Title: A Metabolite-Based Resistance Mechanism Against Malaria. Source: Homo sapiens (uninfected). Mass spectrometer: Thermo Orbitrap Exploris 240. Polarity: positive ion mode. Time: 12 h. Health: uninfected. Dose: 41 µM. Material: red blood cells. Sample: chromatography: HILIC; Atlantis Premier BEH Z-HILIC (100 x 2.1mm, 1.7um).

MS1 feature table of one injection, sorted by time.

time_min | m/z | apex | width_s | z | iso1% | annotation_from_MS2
0.75 | 834.613 | 2.5e6 | 6 | 1 | 43 |
0.75 | 496.420 | 2.2e6 | 6 | 1 | 38 |
0.75 | 514.376 | 2.1e6 | 7 | 2 | 54 |
0.75 | 540.446 | 2.0e6 | 6 | 1 | 28 | C28H62NO8+
0.75 | 584.472 | 1.9e6 | 6 | 1 | 29 |
0.75 | 593.441 | 1.9e6 | 6 | 2 | 65 |
0.75 | 818.618 | 1.8e6 | 5 | 1 | 39 |
0.75 | 536.389 | 1.5e6 | 6 | 2 | 56 |
0.75 | 571.429 | 1.5e6 | 6 | 2 | 72 |
0.75 | 628.498 | 1.4e6 | 6 | 1 | 41 |
0.75 | 484.365 | 1.3e6 | 6 | 2 | 59 |
0.75 | 361.331 | 1.2e6 | 6 | 1 | 27 |
0.75 | 68.276 | 1.2e6 | 5 | - | - |
0.75 | 878.639 | 1.0e6 | 6 | 1 | 46 |
0.75 | 421.352 | 1.0e6 | 6 | - | - |
0.75 | 540.410 | 9.9e5 | 6 | 1 | 28 |
0.75 | 506.378 | 9.8e5 | 7 | 2 | 62 |
0.75 | 591.385 | 9.6e5 | 4 | 1 | 33 |
0.75 | 528.392 | 9.1e5 | 6 | 2 | 63 |
0.75 | 580.415 | 8.6e5 | 6 | 2 | 76 |
0.75 | 405.357 | 8.6e5 | 6 | 1 | 29 |
0.75 | 747.533 | 8.2e5 | 7 | 2 | 95 |
0.75 | 862.644 | 8.0e5 | 6 | 1 | 51 |
0.75 | 73.168 | 8.0e5 | 4 | - | - |
0.75 | 550.404 | 7.7e5 | 5 | 2 | 64 |
0.75 | 732.546 | 7.6e5 | 5 | - | - |
0.75 | 506.404 | 7.5e5 | 6 | - | - |
0.75 | 635.412 | 7.1e5 | 4 | - | - |
0.75 | 716.550 | 6.9e5 | 6 | - | - |
0.76 | 380.336 | 8.2e6 | 6 | 1 | 21 |
0.76 | 336.310 | 6.9e6 | 6 | 1 | 20 |
0.76 | 424.363 | 6.5e6 | 6 | 1 | 25 |
0.76 | 468.389 | 5.8e6 | 6 | 1 | 28 |
0.76 | 333.299 | 5.2e6 | 6 | 1 | 21 |
0.76 | 512.415 | 5.1e6 | 6 | 1 | 24 |
0.76 | 319.284 | 2.6e6 | 6 | 1 | 19 | Triethylene Glycol Monododecyl Ether, C18H38O4 [M+H]+
0.76 | 364.342 | 2.5e6 | 6 | 1 | 19 |
0.76 | 448.337 | 2.0e6 | 6 | 2 | 48 |
0.76 | 644.493 | 1.7e6 | 5 | 1 | 25 |
0.76 | 363.310 | 1.4e6 | 6 | 1 | 28 | C20H43O5+
